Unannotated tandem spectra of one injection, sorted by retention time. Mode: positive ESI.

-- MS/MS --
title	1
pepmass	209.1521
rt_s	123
m/e;Int.
99.1176;38
121.0643;38
157.1116;16
175.0948;100
191.1079;42
192.9398;30
209.1518;29

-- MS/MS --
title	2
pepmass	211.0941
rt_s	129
m/e;Int.
149.0571;35
163.0369;35
163.9469;28
165.0152;42
186.9698;35
191.9580;15
194.9385;14
195.1211;100
195.1412;46

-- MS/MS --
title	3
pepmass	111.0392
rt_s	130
m/e;Int.
79.0170;52
88.0194;97
96.0210;89
97.0288;100
99.0127;98
106.0386;95

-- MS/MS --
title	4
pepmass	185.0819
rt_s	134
m/e;Int.
110.0325;55
114.9597;53
123.0893;62
125.0564;51
139.0777;37
143.9944;49
154.0656;100
162.0055;50
166.9822;16
173.1938;5
181.9830;46
185.0782;61

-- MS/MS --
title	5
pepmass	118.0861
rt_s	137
m/e;Int.
116.9613;18
118.0859;100
118.2764;5
118.3715;6

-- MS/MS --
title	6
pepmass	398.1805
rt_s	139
m/e;Int.
132.9872;42
136.0815;54
167.0697;71
168.0680;40
183.1057;26
184.0700;49
191.0612;11
219.1473;23
230.0504;45
234.0841;42
238.0608;36
257.0300;44
262.1095;51
264.1700;35
268.0029;38
279.1388;49
313.1075;32
334.1724;31
345.1437;58
345.1891;23
350.6509;39
352.1861;47
354.6565;45
357.2406;17
363.1488;100
363.8879;11
372.6812;16
375.2222;39

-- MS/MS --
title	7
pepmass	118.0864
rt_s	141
m/e;Int.
117.9243;8
118.0869;100
118.2851;17
118.4863;4
118.5101;2

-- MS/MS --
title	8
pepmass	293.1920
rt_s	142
m/e;Int.
123.1181;52
124.1171;46
151.1200;21
167.0697;44
185.0802;34
187.0760;5
193.1345;60
202.1104;35
203.1076;46
228.1234;31
230.1591;19
239.0927;45
239.1265;23
257.1321;11
258.1436;23
269.9919;38
279.1722;54
289.1039;30
293.1897;100

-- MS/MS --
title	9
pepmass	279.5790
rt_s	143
m/e;Int.
85.0276;15
111.0777;25
121.1015;22
129.0734;26
129.9943;16
141.0092;21
141.0894;17
149.0281;24
153.0518;18
155.0825;20
158.9936;26
160.0506;22
161.1010;14
170.9929;17
171.1021;27
185.0801;37
189.0060;19
191.0833;15
203.0311;23
223.0521;24
234.1420;17
236.1295;18
242.9876;27
243.1259;21
251.0986;19
266.0897;19
268.0689;100
277.0736;36

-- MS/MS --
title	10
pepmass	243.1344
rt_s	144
m/e;Int.
86.0941;48
106.0468;51
123.1181;64
129.0632;54
132.1015;45
133.0285;43
133.1042;45
144.0994;26
153.0887;14
168.0397;63
179.1090;43
185.0558;27
191.0585;53
197.1253;39
209.1984;40
225.1173;43
227.1261;31
243.1372;100

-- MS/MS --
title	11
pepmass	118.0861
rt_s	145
m/e;Int.
113.9602;12
118.0859;100

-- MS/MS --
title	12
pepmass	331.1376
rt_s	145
m/e;Int.
95.0825;4
103.0347;16
137.0666;7
148.9456;5
149.0604;100
149.0839;14
150.0618;13
151.9740;10
159.9777;15
167.0828;14
185.1586;13
211.0889;13
221.1176;18
226.8476;3
282.0861;14
283.1655;5
288.9518;17
316.1189;8
318.9918;16
329.1549;11
331.1378;24

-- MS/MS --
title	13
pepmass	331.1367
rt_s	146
m/e;Int.
99.1017;17
118.0841;11
149.0596;100
150.0636;12
151.0784;17
162.0827;13
176.1021;10
181.0483;14
182.1386;12
203.0651;13
221.0436;12
227.1021;10
230.1711;10
231.0556;8
235.0734;15
237.1141;6
246.9201;9
266.9139;10
269.1008;8
291.0981;10
303.1316;9
313.0548;9
315.1405;8
316.1895;11
320.0827;6
329.1945;14
331.1363;33

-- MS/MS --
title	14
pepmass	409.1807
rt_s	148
m/e;Int.
87.0503;62
88.1182;38
109.0297;46
115.0322;40
140.0641;29
161.1363;38
165.1685;66
168.0629;41
183.0708;37
211.1003;41
226.1803;57
233.1665;44
264.1992;30
280.3225;5
306.9333;31
317.9735;44
321.1362;37
323.9174;34
337.1699;12
343.1497;37
353.0486;54
354.7053;57
355.1097;32
365.1100;42
393.1761;37
409.1797;100

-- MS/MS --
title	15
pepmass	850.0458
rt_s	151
m/e;Int.
125.9755;41
188.9595;30
227.9327;39
236.9488;36
249.9061;31
274.9698;31
311.0006;34
325.1601;45
331.0004;35
341.1898;44
357.9550;38
361.0881;34
428.1598;46
429.9551;34
461.1440;35
462.1050;34
467.1383;43
477.0829;38
534.0499;34
582.5551;51
606.1266;31
745.0100;41
745.3139;34
761.0862;39
804.3401;45
808.0041;100
809.0112;39
850.0477;65

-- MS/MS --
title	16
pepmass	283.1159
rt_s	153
m/e;Int.
89.0575;23
127.1115;15
167.0722;17
168.1382;12
173.0945;20
178.0305;17
183.1138;18
184.0512;19
191.1162;15
197.0928;13
207.0961;17
207.1362;13
210.0215;16
212.9964;17
219.1385;15
225.1441;13
228.1488;14
231.1039;12
231.1402;14
247.1284;16
260.0987;18
265.0724;17
265.1436;23
267.2648;16
268.0681;16
281.0686;15
281.1153;13
283.1154;100

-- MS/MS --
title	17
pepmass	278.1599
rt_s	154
m/e;Int.
91.0534;34
95.0825;22
117.0710;29
120.0842;26
123.0784;30
123.0938;30
124.1193;30
127.0398;18
132.0992;3
141.0918;35
151.0882;35
159.1022;25
171.0963;41
179.0877;26
181.1179;25
189.0579;32
193.0945;11
195.0774;26
205.1098;31
217.0922;28
219.0532;18
220.0488;12
225.1113;15
231.1130;30
233.1274;23
242.1454;31
243.1246;100
243.1656;33

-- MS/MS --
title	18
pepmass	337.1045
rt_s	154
m/e;Int.
137.0247;38
143.1179;26
151.0930;33
151.1150;24
155.1518;30
178.9973;20
183.0251;21
193.0420;22
203.1246;32
228.9753;23
245.0401;37
292.1675;27
295.1209;31
295.7291;3
307.0692;37
311.1865;18
316.0764;31
319.1658;26
320.2712;14
321.1434;33
321.2004;19
325.0562;13
330.8882;29
335.1399;6
337.1092;100

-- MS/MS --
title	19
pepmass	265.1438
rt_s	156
m/e;Int.
96.0912;19
109.0650;32
115.0813;37
145.0986;9
151.1200;31
157.0618;46
161.1309;32
167.0697;26
171.1099;25
174.8933;38
175.0932;47
175.8305;29
183.1327;35
199.1150;46
211.1091;47
212.1010;36
213.1068;83
217.1127;41
220.0930;44
221.0792;33
229.1047;38
229.1391;32
231.0254;36
231.1234;43
244.0299;27
246.1180;28
249.1179;24
265.1462;100

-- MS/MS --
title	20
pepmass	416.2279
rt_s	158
m/e;Int.
89.0613;100
123.1138;54
133.0875;93
134.0922;53
145.0962;44
159.0612;42
160.0657;41
176.1021;37
177.0985;61
185.0369;38
188.1270;37
216.0595;51
216.1233;84
218.1509;32
222.9779;39
225.0547;36
241.1442;40
242.1361;38
251.1206;46
286.1068;42
311.0988;32
315.1512;32
316.6705;39
329.1332;39
338.0759;39
370.0381;30
398.2220;32
416.2306;89

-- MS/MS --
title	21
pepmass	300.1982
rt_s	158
m/e;Int.
99.0487;51
102.0936;71
115.0408;36
136.0723;35
137.0177;36
149.0596;52
165.0893;57
168.0784;39
169.0902;34
183.1138;33
185.0910;39
185.1559;48
196.0560;48
197.0426;33
197.1068;39
203.0739;38
243.1766;51
245.1180;39
246.1274;43
247.2451;38
249.1116;33
256.9440;40
281.0853;41
283.1722;41
284.1465;35
293.0925;64
298.1990;36
300.1954;100

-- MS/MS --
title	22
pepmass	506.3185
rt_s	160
m/e;Int.
133.0836;88
145.0508;64
147.0809;58
159.0989;65
205.0928;87
209.0835;60
225.1116;54
237.1114;63
242.1826;67
253.0871;68
255.0992;65
257.1831;62
267.1934;58
285.1628;74
288.1482;73
296.0985;67
313.1570;73
315.2853;59
443.6864;69
455.1871;78
455.2422;73
479.1303;64
487.2097;60
489.2864;100
490.2917;56
497.8153;85
504.2138;59
506.3200;59

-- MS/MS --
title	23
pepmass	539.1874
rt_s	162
m/e;Int.
175.0406;22
176.0388;13
182.0502;17
190.0925;15
191.0283;20
221.0053;14
244.0299;15
267.9380;14
271.0415;13
271.9291;18
273.0317;14
273.1368;15
281.1420;15
294.1348;15
300.1314;14
301.0896;18
314.9642;16
319.2227;18
328.2178;18
362.1685;13
375.1416;16
388.1078;16
391.8963;17
441.0105;15
452.1427;20
479.1216;19
536.3035;19
539.1848;100

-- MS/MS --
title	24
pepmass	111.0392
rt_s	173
m/e;Int.
81.8895;25
96.0113;100
98.0301;84
99.0167;91
100.0301;90

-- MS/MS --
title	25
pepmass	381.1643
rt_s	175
m/e;Int.
97.1052;34
114.0897;26
131.0503;29
167.0773;27
181.0510;23
190.0569;34
195.9224;27
205.1212;30
220.1048;31
227.1291;25
286.0866;26
302.1563;23
303.1351;25
316.1577;35
327.1346;34
333.1449;35
336.2252;27
345.1432;31
346.1465;46
362.1949;26
362.8800;25
363.1111;32
363.1580;32
363.3308;25
364.1535;25
379.1255;27
379.1758;27
381.1661;100

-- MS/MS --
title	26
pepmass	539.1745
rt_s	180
m/e;Int.
114.1023;23
121.0372;28
133.9701;23
139.0519;22
151.0417;19
151.0881;22
175.0405;21
179.0716;26
181.0483;100
181.0697;26
197.0813;31
198.0855;25
199.0606;34
199.0820;33
229.0865;22
245.0711;23
279.1587;22
281.1316;21
295.1788;21
307.1178;21
343.1097;25
345.1669;29
366.3493;21
415.1667;20
436.1601;21
473.9572;20
479.9875;20
520.0983;23

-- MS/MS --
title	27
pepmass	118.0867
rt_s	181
m/e;Int.
82.9434;20
118.0868;100

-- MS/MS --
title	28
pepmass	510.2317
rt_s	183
m/e;Int.
119.0451;12
137.0566;15
151.0369;12
151.0788;16
163.0725;18
178.8563;17
181.0505;100
183.2214;12
189.0879;11
199.0585;11
207.1018;16
211.0137;12
213.1560;11
216.0828;19
223.1084;14
225.1082;11
227.1050;12
233.0876;17
263.2081;11
267.1519;34
270.0473;13
285.1156;11
313.0864;15
318.8213;11
343.0933;32
411.0456;13
445.9040;16
481.4565;15

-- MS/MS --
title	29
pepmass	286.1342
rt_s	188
m/e;Int.
95.0515;29
97.0993;32
111.1112;26
125.0424;32
125.0624;34
127.0743;38
137.1015;33
142.0805;26
161.1414;4
205.0728;4
205.1184;31
215.0992;34
218.9826;26
225.1083;37
227.1291;34
233.1161;35
242.1671;30
243.1208;26
244.8286;28
253.1406;28
254.1444;45
268.1560;32
269.1410;100
272.0700;7
286.1321;93

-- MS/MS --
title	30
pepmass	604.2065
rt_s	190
m/e;Int.
107.0420;18
130.0871;16
155.0705;20
167.0700;16
177.1217;17
197.0341;17
203.0508;18
216.1003;19
235.1467;20
251.0606;17
261.1095;17
266.1868;17
274.1001;19
312.1233;21
323.1521;19
335.1652;17
362.1380;17
367.1297;19
389.1422;17
425.1211;16
440.1381;26
441.1472;31
492.1627;16
511.0976;17
530.4770;18
596.0377;16
598.4960;23
604.2048;100

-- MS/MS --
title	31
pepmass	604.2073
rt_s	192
m/e;Int.
121.0380;12
153.0296;13
193.0889;11
209.0546;18
219.0914;12
220.0959;10
225.0820;12
226.8744;12
227.0627;16
235.1041;18
255.1404;10
259.1345;11
263.0786;25
265.1053;12
310.1527;14
323.1378;11
370.1489;12
383.1499;11
415.1628;100
416.1606;26
419.1702;18
433.1554;14
435.1602;10
441.8289;11
461.0158;12
556.0519;13
601.1934;13
601.3396;10

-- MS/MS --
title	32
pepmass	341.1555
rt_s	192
m/e;Int.
139.0367;19
161.0987;17
163.0912;21
167.0850;15
177.0477;20
177.1112;16
179.0823;20
181.0911;17
183.1165;21
187.1221;25
189.1070;21
191.0282;22
196.1032;16
207.0818;17
210.0762;17
211.0974;20
235.1437;17
247.0732;16
252.7929;13
279.1654;19
283.1721;12
285.0720;19
291.0980;18
323.1950;17
325.0919;14
339.1329;15
339.1732;13
341.1573;100

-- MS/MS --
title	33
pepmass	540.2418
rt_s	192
m/e;Int.
122.0378;42
131.0503;33
141.8389;39
163.1157;39
163.8401;35
177.0894;91
181.0477;100
182.0688;33
199.0568;35
211.0992;58
211.1667;35
212.0933;36
219.0972;34
221.1202;68
228.1698;62
233.0876;44
234.0902;35
235.1010;35
247.9363;34
253.1154;35
285.1171;52
312.1409;34
316.1258;37
326.8973;39
331.1554;93
349.1115;43
498.4805;35
537.3360;35

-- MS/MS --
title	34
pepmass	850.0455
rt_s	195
m/e;Int.
139.0473;23
181.0483;25
192.0683;25
222.1001;26
227.0332;22
245.0806;27
245.9278;29
265.1501;26
285.3272;23
307.1458;21
319.1125;22
319.9369;24
322.9485;23
331.1270;24
355.1398;20
355.2035;22
359.9549;23
376.1509;22
391.9395;22
393.1999;23
413.1805;21
433.1556;24
445.0985;22
563.9599;26
694.0248;30
713.1708;25
808.0048;100
809.0015;26

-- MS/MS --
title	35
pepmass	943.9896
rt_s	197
m/e;Int.
181.0511;28
215.0759;27
273.1105;25
283.0785;26
289.1106;28
327.0771;27
361.1402;26
363.1647;26
371.0369;29
408.1169;30
429.1682;27
462.2932;34
475.1310;34
497.1723;28
503.1162;32
508.5081;33
519.0927;26
540.1913;27
545.1928;28
550.2126;32
573.1651;43
596.0769;25
604.1999;32
635.3111;28
664.1464;28
731.2059;26
783.2369;27
943.9922;100

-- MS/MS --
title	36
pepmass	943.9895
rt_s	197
m/e;Int.
133.0559;14
165.0509;17
255.0101;14
269.1497;21
317.1233;21
337.0640;15
338.1049;14
397.9640;14
400.2038;17
404.0186;15
412.0375;16
476.1409;19
521.1551;16
531.1365;14
533.2001;19
536.1742;22
556.2674;14
581.6819;13
585.9520;18
600.9739;20
658.3135;19
661.2495;17
775.2897;20
816.1397;15
825.2723;16
835.2103;14
940.5418;14
943.9773;100

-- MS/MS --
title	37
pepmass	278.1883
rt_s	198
m/e;Int.
97.0072;41
107.0509;43
108.0521;34
117.0709;55
133.1293;14
147.9161;27
149.0186;37
189.0769;35
191.0886;30
197.0397;20
203.0876;26
204.8934;28
205.1018;27
208.0698;29
217.1536;28
218.1243;9
243.1594;44
245.1365;17
247.0606;29
258.0781;35
259.1121;37
260.1531;35
262.1996;31
263.0972;28
267.0859;36
268.0940;45
278.1892;100

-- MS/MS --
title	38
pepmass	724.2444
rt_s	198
m/e;Int.
133.0720;29
141.0893;33
151.0392;22
159.0686;30
161.0681;25
161.1186;23
177.1112;22
181.0497;100
184.0565;22
191.0639;24
226.1174;26
242.0587;26
265.0722;22
268.0777;22
271.1002;28
272.1420;28
275.0883;25
287.1230;30
343.1051;24
344.1087;42
363.2207;24
386.0972;26
406.1832;27
409.2218;52
415.0857;23
499.1731;22
529.1363;23
629.1376;25

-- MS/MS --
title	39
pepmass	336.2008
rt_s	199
m/e;Int.
123.1180;54
135.1161;66
167.1132;53
173.0813;58
181.1192;55
182.8502;49
189.0058;42
191.1093;87
204.9816;51
215.0699;71
221.0997;69
227.1291;51
228.1307;45
230.1076;75
233.1694;66
253.0932;52
257.2403;39
283.1497;100
284.1530;49
301.1560;68
301.1825;42
302.1700;51
303.1314;52
317.1941;41
319.1899;62
320.1892;52
320.2853;55
321.0435;73

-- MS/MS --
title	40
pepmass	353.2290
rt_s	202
m/e;Int.
80.0239;35
117.0860;24
173.0918;28
183.1460;23
207.1361;37
215.1428;30
222.0525;38
223.1143;36
231.0585;34
239.8677;53
265.1952;36
271.0609;34
272.2568;30
280.9185;26
293.1365;30
300.2139;28
308.2336;41
319.0378;30
333.2427;31
334.0815;32
334.1469;35
335.2161;72
337.2282;43
339.1841;24
351.1782;60
351.2163;40
351.2728;51
353.2288;100

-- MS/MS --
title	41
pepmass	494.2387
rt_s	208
m/e;Int.
86.0941;81
103.0366;61
105.0746;52
107.0831;68
121.0599;58
135.0030;62
151.0382;62
169.0502;56
184.0700;63
192.0682;51
213.0950;62
220.0841;60
223.0728;49
235.1071;54
243.0618;49
258.1211;57
261.1288;51
279.1432;100
286.1504;52
297.1453;52
313.0848;51
337.1589;51
341.0686;75
350.0927;65
363.1829;56
372.4356;53
473.2607;49
491.2722;68

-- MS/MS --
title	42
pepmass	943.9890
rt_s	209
m/e;Int.
292.0826;58
301.1276;45
313.1077;38
327.1167;41
340.0966;56
345.1300;42
364.0929;41
369.0407;39
384.2404;46
384.4743;43
477.1481;49
492.4585;43
493.2573;38
508.2706;43
523.1678;53
545.9590;50
555.1384;48
626.2097;42
742.1372;44
799.1056;49
815.9054;41
871.7911;56
878.3833;50
879.1081;38
896.1830;53
910.3066;42
941.0059;93
943.9951;100

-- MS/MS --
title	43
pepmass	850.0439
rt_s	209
m/e;Int.
107.0482;16
184.9727;14
198.0820;17
202.1512;18
205.0429;19
271.0971;17
277.9512;15
299.9214;14
319.9370;24
341.0945;14
363.1225;15
383.1424;15
417.1623;14
423.2503;15
445.1615;14
457.0764;17
486.1616;14
503.0851;27
525.3071;16
563.9578;14
599.1288;15
676.0076;15
676.2505;15
765.2491;15
808.0003;100
817.2517;17
823.2732;15
850.0397;26

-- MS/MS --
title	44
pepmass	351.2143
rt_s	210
m/e;Int.
111.0462;39
116.0707;31
137.0921;25
164.1303;19
164.1532;18
167.0567;32
171.1020;38
179.0371;24
192.1133;35
211.1003;36
213.1037;34
221.1086;26
231.1432;27
235.0917;72
251.1205;15
279.1656;31
293.6814;8
295.0218;26
299.1506;40
316.1823;15
318.0621;29
326.1573;9
332.3144;28
333.1855;20
333.3117;21
334.2124;27
349.1561;18
351.2123;100

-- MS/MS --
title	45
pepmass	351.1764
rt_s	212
m/e;Int.
109.0629;28
152.0940;31
153.0961;29
168.0345;34
176.1020;24
183.1164;36
186.8421;24
189.0523;18
190.0293;27
235.1018;33
236.0926;60
253.1153;26
258.8593;27
275.3092;18
278.1101;22
279.1852;18
291.1216;23
293.1365;27
305.1908;22
306.1361;34
317.2011;27
333.1985;45
333.2681;31
334.2777;33
335.1741;22
349.0928;16
349.1931;40
351.1729;100

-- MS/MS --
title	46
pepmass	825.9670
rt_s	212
m/e;Int.
163.1131;91
177.0476;83
209.0771;69
271.9321;69
289.1104;56
290.9826;62
320.9295;74
323.1913;64
336.1813;67
339.1291;58
345.1262;61
369.1092;64
420.1678;64
422.1831;58
425.2029;61
435.2347;65
444.1299;61
469.9322;64
487.2005;71
491.2809;59
505.0886;58
567.1221;91
677.9673;73
693.9468;75
700.5493;61
793.2704;58
822.3394;58
825.9628;100

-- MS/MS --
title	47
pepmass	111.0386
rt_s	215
m/e;Int.
96.0074;84
100.0300;100

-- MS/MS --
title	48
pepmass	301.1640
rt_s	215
m/e;Int.
95.0844;47
99.0483;37
107.0543;45
109.1044;36
110.0701;31
127.0801;31
133.0468;33
134.9868;26
135.1162;39
137.0581;100
155.1097;37
168.1041;32
173.1284;32
181.0537;47
184.0889;40
198.1883;30
209.1207;30
239.1605;38
241.0824;31
245.0836;37
247.1311;33
268.1657;26
273.1084;46
278.9429;28
283.1476;38
283.1711;51
284.1553;34
285.1626;27

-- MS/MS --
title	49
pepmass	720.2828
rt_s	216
m/e;Int.
119.0841;19
137.0711;17
142.0259;18
145.0458;20
174.1343;16
181.0509;100
182.0538;34
199.0635;44
203.0905;20
205.0585;16
229.0865;16
253.0837;16
261.0758;16
262.0161;16
287.1418;24
331.1527;29
337.1516;16
340.6905;21
343.1047;59
343.1440;23
366.0868;17
377.2117;18
405.1942;17
451.2593;16
464.1968;16
511.1875;18
557.2618;19
673.2487;23

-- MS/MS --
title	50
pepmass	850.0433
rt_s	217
m/e;Int.
97.0249;31
137.0595;35
149.0619;36
165.0918;28
249.0864;35
255.0990;36
283.1151;28
289.1679;36
301.0894;35
319.9901;39
321.1183;29
330.0316;28
331.0906;35
372.0443;38
386.1480;29
421.2198;47
435.2347;32
483.0061;37
503.1516;31
512.1273;31
545.1646;30
553.2193;39
639.1646;29
655.9621;38
808.0006;100
808.1045;29
808.2910;29
850.0441;78

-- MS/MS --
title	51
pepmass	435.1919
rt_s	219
m/e;Int.
85.1008;25
97.0287;33
109.0691;32
114.0620;28
133.0674;29
141.0539;26
141.0964;32
172.0628;23
177.0502;24
177.0741;25
181.0482;24
211.0886;23
217.1594;34
230.1317;25
242.8014;23
248.1522;33
291.1928;31
305.1733;30
315.0485;24
335.1796;31
375.3838;34
381.2299;27
383.2236;34
415.1666;27
417.1827;33
418.1781;32
418.6980;33
435.1924;100

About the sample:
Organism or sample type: Homo sapiens
Acquired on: maXis
Run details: treatment: personal products resumed; time: week 9; method: C18 positive ESI, maXis Q-TOF; material: skin swab, Face; clinical group: healthy
Data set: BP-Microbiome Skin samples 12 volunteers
